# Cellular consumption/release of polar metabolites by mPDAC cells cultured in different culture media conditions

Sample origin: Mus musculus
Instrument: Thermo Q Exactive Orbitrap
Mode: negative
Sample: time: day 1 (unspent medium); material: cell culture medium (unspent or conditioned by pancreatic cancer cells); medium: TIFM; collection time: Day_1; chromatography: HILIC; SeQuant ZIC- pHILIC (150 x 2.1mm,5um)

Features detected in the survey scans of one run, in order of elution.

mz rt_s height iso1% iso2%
104.004 175 2.4e4 - -
350.863 176 8.7e4 21 -
254.884 176 6.8e4 - -
233.926 176 2.1e4 - -
274.883 178 4.4e4 - -
178.052 178 4.1e4 - -
336.901 179 8.5e4 34 -
298.916 179 6.5e4 - -
335.905 179 3.3e4 - -
277.966 179 3.2e4 - -
270.891 179 3.2e4 - -
414.879 179 2.4e4 - -
292.202 179 2.2e4 - -
178.967 180 2.3e4 - -
194.057 181 3.0e4 - -
273.885 182 1.1e5 - -
637.908 185 2.6e4 - -
75.003 186 3.7e4 - -
753.649 187 3.2e4 - -
499.153 187 2.0e4 - -
334.947 187 1.9e4 - -
882.681 188 2.1e4 - -
553.687 188 1.9e4 - -
197.105 192 1.3e5 - -
94.984 193 3.4e4 - -
75.002 194 4.5e4 - -
188.988 196 7.5e4 - -
75.015 197 8.3e4 - -
75.003 197 6.8e4 - -
423.949 197 3.1e4 - -
98.950 197 2.3e4 - -
75.001 198 3.5e4 - -
380.909 198 2.4e4 - -
485.137 199 2.6e4 - -
132.924 201 2.1e5 - -
865.185 201 2.1e4 - -
124.008 202 7.4e4 - -
75.011 203 1.4e5 - -
75.016 203 5.5e4 - -
91.023 203 4.9e4 - -
90.010 203 3.4e4 - -
165.042 203 3.2e4 - -
130.930 203 2.0e4 - -
127.012 203 2.0e4 - -
75.007 204 1.0e5 - -
75.015 204 7.6e4 - -
75.003 204 5.9e4 - -
132.031 204 2.6e4 - -
136.044 204 2.3e4 - -
77.015 205 7.0e4 - -
336.330 205 4.5e4 - -
281.251 205 4.4e4 - -
152.004 205 4.0e4 - -
91.031 205 3.6e4 - -
115.922 205 3.1e4 - -
199.009 205 2.2e4 - -
119.977 205 2.1e4 - -
93.010 205 1.9e4 - -
164.985 207 3.2e4 - -
115.005 207 3.1e4 - -
182.962 207 3.0e4 - -
133.925 207 2.9e4 - -
553.695 207 2.4e4 - -
260.131 207 2.2e4 - -
239.062 207 1.9e4 - -
108.997 208 2.5e5 - -
163.114 208 1.4e5 11 -
143.109 208 1.2e5 - -
154.089 208 1.2e5 - -
149.062 208 4.3e4 - -
238.110 208 3.1e4 - -
171.104 208 2.5e4 - -
392.292 208 2.1e4 - -
115.077 209 1.1e5 - -
104.004 209 3.1e4 - -
226.020 209 2.4e4 - -
152.073 209 2.0e4 - -
135.046 210 1.7e5 - -
372.159 210 4.3e4 - -
285.128 210 3.3e4 - -
85.005 210 2.8e4 - -
221.156 210 2.6e4 - -
248.082 210 2.5e4 - -
307.122 211 1.5e5 - -
164.048 211 1.4e5 - -
161.047 211 1.4e5 - -
407.035 211 1.4e5 13 -
192.068 211 6.6e4 - -
131.072 211 4.2e4 - -
143.072 211 3.9e4 - -
157.052 211 3.7e4 - -
171.068 211 3.6e4 - -
178.967 211 3.6e4 - -
133.088 211 3.2e4 - -
103.041 211 3.1e4 - -
159.087 211 2.9e4 - -
137.968 211 2.5e4 - -
185.047 211 2.4e4 - -
332.994 211 2.4e4 - -
157.088 211 2.4e4 - -
